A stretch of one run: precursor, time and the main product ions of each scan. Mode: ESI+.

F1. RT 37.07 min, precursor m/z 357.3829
{"mz": [104.0817, 171.0468, 173.1700, 189.1200, 213.1263, 213.8155, 268.8640, 296.2946, 315.1715, 340.4088], "rel_int": [0.14, 0.19, 0.13, 0.15, 0.46, 0.27, 0.40, 0.16, 0.13, 1.00]}

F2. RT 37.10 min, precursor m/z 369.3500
{"mz": [187.0127, 217.2719, 295.3350, 309.3840, 352.4304], "rel_int": [0.19, 1.00, 0.17, 0.33, 0.49]}

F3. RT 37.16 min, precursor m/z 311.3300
{"mz": [95.1231, 171.0819, 175.1699, 191.2233, 225.2617, 231.8495, 252.0148, 253.2493], "rel_int": [0.39, 0.27, 0.50, 1.00, 0.86, 0.28, 0.32, 0.26]}

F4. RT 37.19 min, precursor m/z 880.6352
{"mz": [487.5192, 575.6130, 637.6855, 681.7666, 768.8712, 793.7107, 795.7252, 821.3895, 862.7161, 863.8038], "rel_int": [0.09, 0.08, 0.06, 0.05, 0.06, 0.13, 0.07, 0.09, 0.32, 1.00]}

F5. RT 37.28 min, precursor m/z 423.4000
{"mz": [108.1213, 140.0896, 255.2392, 363.4083, 367.4216, 406.4691], "rel_int": [0.06, 1.00, 0.04, 0.08, 0.40, 0.15]}

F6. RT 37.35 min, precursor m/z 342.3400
{"mz": [97.1013, 155.1478, 227.2196, 284.3265, 287.1378, 296.3252, 300.1705, 315.2892, 325.3641, 333.9444], "rel_int": [0.11, 0.16, 0.08, 0.23, 0.12, 0.64, 0.45, 0.12, 1.00, 0.10]}

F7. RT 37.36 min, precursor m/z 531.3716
{"mz": [457.4669, 475.4116, 486.4714, 513.5292, 514.4362], "rel_int": [0.09, 0.12, 0.05, 1.00, 0.06]}

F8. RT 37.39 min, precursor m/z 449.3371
{"mz": [123.1346, 177.2284, 179.2296, 327.3062, 394.2083, 403.6537, 404.6870, 420.6619, 430.7082, 433.3924], "rel_int": [0.81, 0.27, 0.33, 0.23, 0.49, 0.60, 0.32, 0.28, 1.00, 0.28]}

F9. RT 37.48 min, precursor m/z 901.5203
{"mz": [575.6910, 641.7803, 716.9905, 781.8362, 787.9468, 788.9512, 789.8671, 816.7257, 841.6704, 883.6938], "rel_int": [0.72, 1.00, 0.47, 0.26, 0.21, 0.43, 0.24, 0.26, 0.19, 0.83]}

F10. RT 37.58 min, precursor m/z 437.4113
{"mz": [121.1221, 138.1486, 153.1537, 377.4666, 381.4229, 392.4221, 419.4839, 420.4356], "rel_int": [0.06, 1.00, 0.27, 0.06, 0.11, 0.13, 0.49, 0.06]}

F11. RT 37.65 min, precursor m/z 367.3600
{"mz": [109.1047, 111.1334, 123.1474, 125.1465, 149.1703, 191.2174, 241.2945, 311.2824, 339.3801, 349.4267], "rel_int": [0.07, 0.07, 0.11, 0.06, 0.08, 0.09, 0.06, 0.11, 0.05, 1.00]}

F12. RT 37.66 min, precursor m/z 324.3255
{"mz": [156.1811, 213.2559, 237.2819, 239.2148, 241.7863, 255.0801, 268.2954, 279.2381, 280.2578], "rel_int": [0.40, 0.12, 0.10, 0.10, 0.10, 0.22, 1.00, 0.64, 0.12]}

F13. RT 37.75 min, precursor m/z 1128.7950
{"mz": [227.2734, 255.2912, 387.4602, 1112.0013], "rel_int": [0.16, 1.00, 0.05, 0.31]}

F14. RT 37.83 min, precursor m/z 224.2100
{"mz": [124.1646, 127.1506, 152.1967, 206.1924], "rel_int": [0.65, 0.05, 1.00, 0.12]}

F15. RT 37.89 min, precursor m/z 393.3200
{"mz": [109.0979, 137.1783, 149.1783, 151.1107, 253.3129, 308.7361, 337.3996, 363.9638, 376.4429], "rel_int": [0.09, 0.05, 0.05, 0.08, 0.19, 0.19, 0.46, 0.06, 1.00]}

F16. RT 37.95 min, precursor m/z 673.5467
{"mz": [364.3895, 518.7344, 557.6074, 561.6109, 599.7889, 613.7040, 614.7578, 617.5398, 654.8123, 655.7811], "rel_int": [0.09, 0.05, 0.05, 0.46, 0.06, 0.46, 0.13, 1.00, 0.06, 0.13]}

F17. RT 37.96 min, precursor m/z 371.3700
{"mz": [116.9679, 195.0358, 268.9496, 310.9967, 329.0071, 353.0431, 353.3607, 371.3715], "rel_int": [0.15, 1.00, 0.07, 0.08, 0.10, 0.04, 0.06, 0.22]}

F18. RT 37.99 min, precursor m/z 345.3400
{"mz": [93.1177, 137.1711, 218.9346, 326.7122, 328.3991, 329.2718], "rel_int": [1.00, 0.05, 0.11, 0.06, 0.19, 0.04]}

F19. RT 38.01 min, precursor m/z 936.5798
{"mz": [640.5428, 673.7759, 824.0020, 849.8263, 852.0468, 876.9081, 878.8813, 901.8613, 902.8647, 918.8621], "rel_int": [0.23, 0.52, 0.39, 0.38, 1.00, 0.44, 0.23, 0.22, 0.33, 0.96]}

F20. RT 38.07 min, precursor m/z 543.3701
{"mz": [337.3275, 431.5201, 485.5891, 486.5020, 487.4266, 497.5974, 498.4854, 524.6002, 525.5945, 526.5317], "rel_int": [0.08, 0.11, 0.15, 0.15, 1.00, 0.08, 0.51, 0.36, 0.98, 0.20]}

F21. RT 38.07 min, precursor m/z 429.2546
{"mz": [98.9843, 317.1298, 341.0172, 354.3365, 359.0283, 373.1924, 393.3514, 411.3617, 429.2549], "rel_int": [0.02, 0.04, 0.02, 0.02, 0.04, 0.33, 0.01, 0.04, 1.00]}

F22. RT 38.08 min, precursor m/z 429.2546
{"mz": [317.3911, 341.2035, 373.3584, 373.9734], "rel_int": [0.05, 0.16, 1.00, 0.10]}

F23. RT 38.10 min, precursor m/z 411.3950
{"mz": [217.0614, 218.1555, 301.3484, 355.3419, 356.4132, 357.4435, 369.8424, 396.4414], "rel_int": [0.18, 0.15, 1.00, 0.29, 0.59, 0.18, 0.13, 0.26]}

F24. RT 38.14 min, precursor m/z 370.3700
{"mz": [100.0392, 104.0704, 270.3147, 282.3147, 296.2941, 296.3311, 326.3419, 340.3571, 352.3545, 370.3693], "rel_int": [0.06, 0.02, 0.02, 0.03, 0.06, 0.05, 0.03, 0.08, 0.56, 1.00]}

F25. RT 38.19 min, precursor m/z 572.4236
{"mz": [485.3994, 512.5599, 514.5468, 515.4660, 516.5278, 536.6753, 553.7072, 554.6818, 555.6640, 563.4202], "rel_int": [0.22, 0.05, 1.00, 0.10, 0.09, 0.07, 0.14, 0.65, 0.13, 0.06]}

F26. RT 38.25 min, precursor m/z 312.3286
{"mz": [56.9593, 72.1012, 109.0950, 179.1425, 189.2265, 214.1392, 235.2923, 252.3162, 270.2698, 280.3165], "rel_int": [0.17, 0.22, 0.20, 0.32, 0.24, 0.23, 0.23, 1.00, 0.32, 0.20]}

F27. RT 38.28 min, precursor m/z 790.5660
{"mz": [184.1570, 605.7521, 606.4955, 676.6527, 754.8282, 756.8070, 772.7521], "rel_int": [0.06, 1.00, 0.05, 0.08, 0.07, 0.19, 0.71]}

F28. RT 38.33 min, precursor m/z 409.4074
{"mz": [123.1649, 125.1372, 139.0922, 151.1665, 177.1791, 179.2028, 225.2765, 249.3145, 349.4175, 353.4296], "rel_int": [0.70, 0.53, 0.21, 1.00, 0.12, 0.35, 0.17, 0.26, 0.24, 0.27]}

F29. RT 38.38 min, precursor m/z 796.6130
{"mz": [227.2671, 227.9143, 359.3876, 779.8279], "rel_int": [1.00, 0.15, 0.04, 0.04]}

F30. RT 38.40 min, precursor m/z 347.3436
{"mz": [123.1379, 135.1115, 137.1289, 149.1807, 163.1262, 175.2110, 193.2214, 203.2421, 205.2114, 231.2806], "rel_int": [0.15, 1.00, 0.17, 0.32, 0.28, 0.30, 0.22, 0.27, 0.15, 0.18]}

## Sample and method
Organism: Homo sapiens
Mass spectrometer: LTQ Orbitrap Velos
Time: 0 h
Treatment: icMERS-CoV infection
Material: primary human airway epithelial cells
Method: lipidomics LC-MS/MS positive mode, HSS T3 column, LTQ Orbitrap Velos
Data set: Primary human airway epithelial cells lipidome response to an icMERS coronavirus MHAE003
